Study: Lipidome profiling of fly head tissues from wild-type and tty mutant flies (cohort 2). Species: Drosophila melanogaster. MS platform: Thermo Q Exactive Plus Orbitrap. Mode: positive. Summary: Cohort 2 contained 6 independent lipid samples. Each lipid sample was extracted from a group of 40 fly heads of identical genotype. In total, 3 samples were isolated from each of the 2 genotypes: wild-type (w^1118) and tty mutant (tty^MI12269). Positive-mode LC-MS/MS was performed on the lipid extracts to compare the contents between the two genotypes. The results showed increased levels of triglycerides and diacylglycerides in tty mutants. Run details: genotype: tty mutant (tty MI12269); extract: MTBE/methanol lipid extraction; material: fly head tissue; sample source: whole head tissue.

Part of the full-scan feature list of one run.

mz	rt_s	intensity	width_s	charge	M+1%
1072.728	578	1.9e5	4	1	67
819.047	578	1.9e5	9	-	-
708.342	578	1.6e5	12	-	-
626.327	578	1.6e5	8	-	-
840.559	578	1.6e5	17	-	-
619.918	578	1.5e5	25	-	-
977.646	578	1.5e5	11	-	-
351.231	578	1.4e5	10	-	-
1043.702	578	4.6e5	11	-	-
499.308	578	2.7e5	4	-	-
796.533	578	2.2e5	8	-	-
977.098	578	1.8e5	8	-	-
552.329	579	3.8e5	18	-	-
435.301	579	2.6e5	12	-	-
1008.149	579	1.8e5	8	-	-
369.261	579	1.7e5	8	-	-
348.310	579	2.0e5	6	-	-
439.425	579	2.0e5	17	-	-
544.838	579	1.8e5	9	-	-
436.274	579	1.7e5	4	-	-
925.359	579	1.5e5	12	-	-
626.339	580	1.2e6	12	1	29
627.480	580	9.0e5	10	1	38
466.373	580	5.0e5	14	1	33
333.242	580	4.1e5	11	-	-
363.171	580	3.8e5	11	-	-
504.342	580	3.3e5	8	1	37
620.323	580	3.2e5	10	1	50
464.358	580	3.2e5	9	-	-
424.434	580	3.2e5	11	-	-
507.799	580	1.9e5	8	-	-
973.523	580	1.4e5	12	-	-
450.276	580	8.3e5	13	1	36
352.320	580	7.5e5	14	-	-
443.334	580	4.1e5	11	-	-
407.237	580	3.9e5	7	-	-
797.035	580	2.5e5	8	-	-
623.348	580	1.7e5	17	-	-
512.361	580	1.5e5	9	-	-
604.345	581	2.0e5	12	-	-
562.317	581	1.8e5	13	-	-
360.956	581	1.7e5	7	-	-
423.430	581	9.0e5	13	-	-
562.308	581	2.9e5	14	-	-
355.224	581	2.2e5	14	-	-
343.206	581	1.5e5	14	-	-
374.302	582	9.8e5	16	1	30
471.329	582	4.2e5	11	-	-
774.520	582	2.1e5	13	-	-
540.374	582	1.7e5	13	-	-
485.252	582	1.6e5	13	-	-
487.351	582	4.8e5	12	-	-
453.441	582	1.4e5	10	-	-
438.378	583	8.1e5	12	1	35
581.403	583	4.0e5	15	-	-
936.601	583	1.6e5	10	-	-
1005.612	583	1.5e5	12	-	-
500.284	583	1.5e5	11	-	-
1033.662	583	1.4e5	6	-	-
561.314	583	1.2e6	14	-	-
462.297	583	1.1e6	4	1	36
968.582	583	3.2e5	8	2	85
327.241	583	3.1e5	15	-	-
486.273	583	3.1e5	9	-	-
1024.135	583	3.0e5	2	-	-
1044.705	583	2.8e5	5	-	-
980.075	583	2.6e5	8	-	-
1045.619	583	2.5e5	8	1	60
353.324	583	2.4e5	11	-	-
1022.624	583	2.1e5	12	-	-
990.106	583	1.9e5	4	2	86
505.298	583	1.7e5	13	-	-
512.316	583	1.7e5	7	-	-
548.310	583	1.5e5	17	-	-
505.346	583	1.4e5	10	-	-
1011.128	583	1.3e5	7	2	160
1001.655	584	9.8e5	7	1	64
511.358	584	8.5e5	19	-	-
982.092	584	4.4e5	10	-	-
752.506	584	2.3e5	11	-	-
520.305	584	2.1e5	14	2	78
480.640	584	1.9e5	11	-	-
775.021	584	1.8e5	15	-	-
584.280	584	1.6e5	17	-	-
974.661	584	1.4e5	11	-	-
491.292	585	3.2e5	12	2	60
536.370	585	3.2e5	16	-	-
479.973	585	2.3e5	12	-	-
1034.165	585	2.2e5	5	-	-
1030.681	585	2.0e5	8	1	68
558.352	585	1.9e5	15	-	-
958.596	585	1.7e5	8	-	-
392.227	585	1.6e5	13	-	-
318.263	585	1.3e5	17	-	-
353.268	585	9.7e5	12	-	-
1004.576	585	3.6e5	12	1	54
992.580	585	2.7e5	4	2	74
531.295	585	2.5e5	6	2	61
563.301	585	2.3e5	9	-	-
1003.114	585	2.2e5	4	2	113
587.355	585	1.9e5	15	-	-
770.946	585	1.7e5	4	2	86
997.557	585	1.5e5	5	-	-
533.340	586	5.7e5	17	1	23
534.304	586	2.5e5	11	2	51
989.604	586	2.3e5	6	-	-
462.288	586	2.2e5	6	-	-
979.573	586	1.9e5	9	1	82
306.300	586	1.5e5	22	-	-
499.281	586	6.3e5	9	2	43
962.618	586	4.6e5	8	-	-
338.159	586	3.1e5	11	-	-
579.279	586	2.6e5	13	1	28
535.883	586	2.5e5	7	-	-
628.498	586	2.3e5	15	-	-
827.551	586	2.2e5	5	-	-
518.255	586	2.2e5	14	1	39
480.644	586	2.0e5	11	-	-
593.326	586	1.9e5	9	-	-
1012.640	586	1.8e5	7	-	-
580.408	586	1.8e5	15	-	-
738.931	586	1.7e5	5	2	116
488.355	586	1.7e5	10	-	-
1034.667	586	1.6e5	7	-	-
398.326	586	1.5e5	5	-	-
850.066	586	1.4e5	9	-	-
1003.572	587	6.7e5	12	-	-
567.412	587	5.0e5	11	-	-
581.428	587	4.4e5	12	1	32
1002.612	587	2.2e5	7	-	-
474.335	587	2.1e5	9	-	-
484.318	587	2.1e5	6	-	-
983.093	587	1.7e5	5	-	-
428.306	587	1.5e5	10	-	-
423.350	587	1.4e5	12	-	-
562.298	587	5.3e5	16	-	-
354.271	587	2.2e5	12	-	-
806.040	587	1.9e5	10	-	-
971.100	587	1.7e5	3	-	-
441.227	587	1.6e5	6	-	-
578.276	588	8.7e5	15	-	-
930.635	588	2.1e5	11	-	-
947.608	588	1.9e5	6	-	-
479.978	588	1.7e5	8	-	-
337.156	588	1.2e6	13	-	-
422.347	588	5.6e5	11	-	-
391.224	588	5.3e5	12	-	-
600.258	588	3.2e5	15	1	33
353.130	588	2.7e5	10	-	-
507.267	588	1.7e5	8	-	-
763.921	588	1.7e5	10	-	-
376.253	589	1.0e6	12	-	-
886.608	589	2.1e5	9	1	64
774.913	589	2.0e5	2	-	-
394.352	589	6.7e5	13	-	-
559.173	589	4.1e5	8	-	-
534.227	589	2.4e5	15	-	-
805.538	589	2.2e5	8	-	-
653.495	590	3.5e5	5	1	36
352.344	590	1.8e5	3	-	-
568.416	590	1.6e5	10	-	-
360.232	590	1.5e5	7	-	-
439.282	590	1.5e5	22	-	-
1025.554	590	2.4e5	13	1	57
753.008	590	1.8e5	8	-	-
452.321	590	1.4e5	9	2	52
1015.064	590	1.3e5	5	-	-
504.342	591	4.3e5	8	-	-
560.176	591	2.0e5	6	-	-
762.515	591	1.3e5	10	-	-
429.376	591	1.3e6	11	1	15
427.303	591	6.5e5	11	-	-
379.237	591	5.1e5	12	1	28
399.307	591	4.4e5	10	-	-
584.472	591	3.3e5	15	1	39
842.582	591	2.8e5	11	1	40
554.175	591	2.7e5	10	-	-
783.525	591	2.6e5	4	1	39
730.494	591	2.0e5	12	2	78
522.282	591	1.9e5	28	-	-
449.316	591	1.5e5	9	-	-
708.982	591	1.5e5	7	-	-
409.292	591	1.4e5	27	-	-
679.511	592	7.1e5	7	1	44
607.278	592	1.5e5	12	-	-
619.342	592	1.4e5	6	1	57
482.359	592	7.2e5	11	1	29
433.253	592	4.0e5	13	-	-
384.193	592	3.3e5	9	-	-
395.356	592	1.6e5	9	-	-
361.294	592	1.3e5	10	-	-
383.276	593	9.5e5	9	1	21
761.512	593	2.9e5	6	2	70
425.287	593	2.1e5	8	-	-
784.027	593	1.6e5	11	-	-
377.326	593	1.6e5	8	-	-
374.326	593	4.4e5	13	1	25
378.321	593	3.5e5	12	1	31
309.239	594	3.2e5	12	1	20
420.332	594	1.9e5	11	-	-
303.232	594	2.1e5	17	-	-
377.247	594	1.6e5	13	-	-
374.362	594	1.4e5	9	-	-
421.271	595	1.9e5	37	1	38
320.200	595	1.5e5	12	-	-
490.290	596	4.4e5	22	-	-
540.447	596	4.0e5	13	1	32
606.275	596	3.6e5	21	-	-
548.370	596	3.4e5	11	-	-
708.480	596	1.9e5	11	-	-
570.352	596	1.8e5	11	-	-
462.296	597	1.1e6	21	-	-
371.352	597	7.3e5	12	1	23
798.557	597	2.2e5	11	1	53
388.378	597	1.5e5	12	-	-
919.614	597	1.5e5	7	-	-
686.468	597	1.5e5	12	-	-
942.627	597	1.4e5	9	2	100
353.341	597	7.8e5	12	1	29
920.615	597	2.9e5	9	1	52
739.499	597	2.3e5	11	2	68
458.456	597	2.0e5	12	-	-
395.349	597	1.7e5	11	1	34
511.317	599	4.6e5	11	1	34
350.326	599	3.7e5	15	-	-
695.473	599	2.2e5	12	-	-
717.486	599	2.2e5	11	2	83
921.116	599	2.1e5	13	2	72
470.314	599	1.3e5	18	-	-
409.307	600	1.6e5	11	1	37
484.277	600	1.4e5	11	-	-
489.335	600	1.8e5	12	-	-
754.530	600	1.6e5	12	-	-
541.334	601	5.2e5	10	1	29
536.379	601	2.7e5	11	1	31
367.245	602	1.8e5	9	-	-
496.420	602	4.2e5	15	-	-
756.436	602	4.1e5	11	1	44
898.602	602	2.9e5	11	2	99
691.313	602	2.4e5	10	1	37
391.318	602	2.4e5	10	-	-
771.455	602	1.6e5	9	-	-
506.324	602	1.4e5	12	-	-
687.361	602	1.3e5	12	-	-
561.333	603	1.8e5	11	1	36
317.268	604	5.6e5	18	-	-
673.460	604	1.7e5	11	2	70
686.358	604	3.2e5	12	-	-
454.389	604	1.7e5	15	1	35
770.451	605	2.8e5	11	-	-
899.605	605	1.6e5	12	-	-
334.295	605	2.9e5	18	-	-
590.404	606	1.6e5	8	3	71
876.588	607	3.0e5	14	2	104
353.183	608	2.2e5	11	-	-
661.293	608	9.8e5	11	1	15
417.302	608	7.5e5	12	1	34
854.575	608	5.4e5	11	1	42
348.232	608	5.0e5	10	-	-
368.153	608	3.5e5	13	-	-
330.197	608	2.7e5	11	1	31
987.548	608	1.9e5	5	1	53
434.290	608	1.7e5	11	-	-
839.552	608	1.4e5	7	-	-
452.394	609	4.5e5	15	-	-
353.187	609	3.5e5	10	1	25
431.318	609	2.0e5	12	1	37
352.179	610	1.0e6	13	-	-
697.362	610	4.4e5	12	1	38
855.077	610	4.0e5	12	-	-
710.394	610	3.8e5	12	1	37
656.809	610	3.6e5	9	2	72
741.289	610	2.8e5	11	1	38
457.349	610	1.9e5	13	-	-
654.833	610	1.8e5	8	-	-
659.788	610	3.2e5	9	-	-
695.358	610	1.7e5	11	-	-
528.404	610	1.5e5	9	-	-
349.235	610	1.4e5	10	-	-
428.324	610	1.3e5	11	-	-
668.347	611	2.1e5	12	1	44
832.562	612	5.8e5	12	2	76
1014.567	612	4.4e5	10	-	-
538.336	612	2.6e5	13	1	23
516.354	612	1.3e5	10	-	-
677.267	613	1.3e5	9	-	-
467.313	613	1.7e5	13	1	32
925.359	613	1.3e5	12	-	-
337.273	614	1.1e6	11	-	-
903.377	614	6.6e5	16	-	-
1013.563	614	6.4e5	10	-	-
400.342	614	4.0e5	13	1	27
427.320	614	3.6e5	13	-	-
459.269	614	3.1e5	11	-	-
515.351	614	2.9e5	10	-	-
921.408	614	2.1e5	14	1	36
537.333	614	8.6e5	12	-	-
388.305	615	1.4e5	14	-	-
403.262	615	1.3e5	10	-	-
810.549	615	5.6e5	12	1	44
904.381	615	4.0e5	15	-	-
393.260	615	3.7e5	13	-	-
338.277	615	3.1e5	11	-	-
415.335	616	2.8e5	13	1	32
626.483	616	1.4e5	11	1	35
466.329	617	5.7e5	18	-	-
811.051	617	5.5e5	11	-	-
920.404	617	3.6e5	13	-	-
408.368	617	3.4e5	14	1	24
447.284	617	2.4e5	26	-	-
554.345	617	2.4e5	15	-	-
526.377	617	9.1e5	14	-	-
788.536	617	5.4e5	16	2	100
413.323	617	1.9e5	12	-	-
360.310	618	1.7e5	15	-	-
628.355	618	2.4e5	13	1	40
789.539	619	2.9e5	10	-	-
669.331	619	3.9e5	12	-	-
505.472	621	9.0e5	15	-	-
392.352	621	2.4e5	12	1	27
583.385	621	1.9e5	11	1	43
692.316	621	1.7e5	13	-	-
582.457	621	1.7e5	12	1	39
343.284	621	1.6e5	13	1	31
467.332	621	1.4e5	19	-	-
357.383	621	1.4e5	12	-	-
305.247	622	6.9e5	16	1	22
766.523	622	5.2e5	16	2	94
426.305	622	3.3e5	28	-	-
670.334	622	1.4e5	13	-	-
527.379	622	1.3e5	16	-	-
454.329	624	6.5e5	12	-	-
365.266	624	5.8e5	12	1	28
562.326	624	4.3e5	8	1	40
691.312	624	4.0e5	14	-	-
506.476	624	3.6e5	15	-	-
580.292	624	3.5e5	11	1	32
464.313	624	6.6e5	11	-	-
744.509	624	4.7e5	15	2	97
985.622	624	3.7e5	10	1	55
341.305	624	3.6e5	15	1	24
369.297	624	2.6e5	13	-	-
564.314	624	2.5e5	9	1	29
394.344	624	1.7e5	9	-	-
569.428	624	1.6e5	11	-	-
602.273	624	1.5e5	11	-	-
608.290	625	3.4e5	12	1	32
542.321	625	2.7e5	11	-	-
327.229	626	4.5e5	11	-	-
520.279	626	4.3e5	10	1	24
375.304	626	1.8e5	13	-	-
583.444	626	1.8e5	11	-	-
538.431	627	2.2e5	10	-	-
1007.604	627	2.1e5	8	1	48
431.169	627	1.4e5	7	-	-
329.221	628	1.8e5	8	-	-
355.183	628	3.8e5	7	-	-
722.496	628	3.8e5	13	1	43
598.939	628	2.3e5	101	-	-
380.277	628	1.9e5	11	-	-
465.316	628	1.7e5	14	-	-
572.368	628	1.6e5	10	-	-
550.386	630	2.6e5	12	1	29
515.457	630	2.2e5	43	-	-
541.366	630	7.1e5	10	1	36
564.352	630	5.1e5	12	1	18
465.207	630	2.5e5	22	-	-
745.513	630	2.0e5	11	-	-
525.438	630	1.8e5	12	-	-
925.519	630	1.7e5	22	-	-
826.494	631	1.4e5	9	1	48
451.318	631	5.0e5	15	1	37
700.985	631	2.6e5	13	2	44
319.185	631	2.4e5	13	1	23
443.261	631	1.4e5	11	-	-
623.401	632	9.1e5	7	1	36
399.182	632	7.1e5	12	1	27
435.269	632	4.1e5	14	-	-
317.179	632	4.1e5	11	-	-
722.998	632	3.3e5	15	-	-
411.325	632	3.1e5	13	1	37
487.201	632	2.5e5	13	-	-
481.185	632	2.3e5	10	-	-
430.389	632	2.0e5	9	-	-
683.410	632	1.9e5	8	-	-
699.387	632	1.8e5	6	1	35
393.315	632	1.6e5	17	-	-
411.303	632	1.5e5	10	-	-
499.360	632	1.5e5	10	-	-
705.404	632	1.4e5	10	-	-
417.154	632	1.3e5	7	-	-
339.169	632	5.4e5	13	-	-
379.262	632	3.7e5	11	-	-
333.151	632	3.0e5	11	-	-
617.384	632	2.0e5	8	-	-
628.194	632	1.8e5	11	-	-
653.472	633	4.6e5	6	1	40
415.154	633	2.0e5	12	-	-
304.261	634	9.1e5	15	-	-
376.342	634	3.4e5	11	-	-
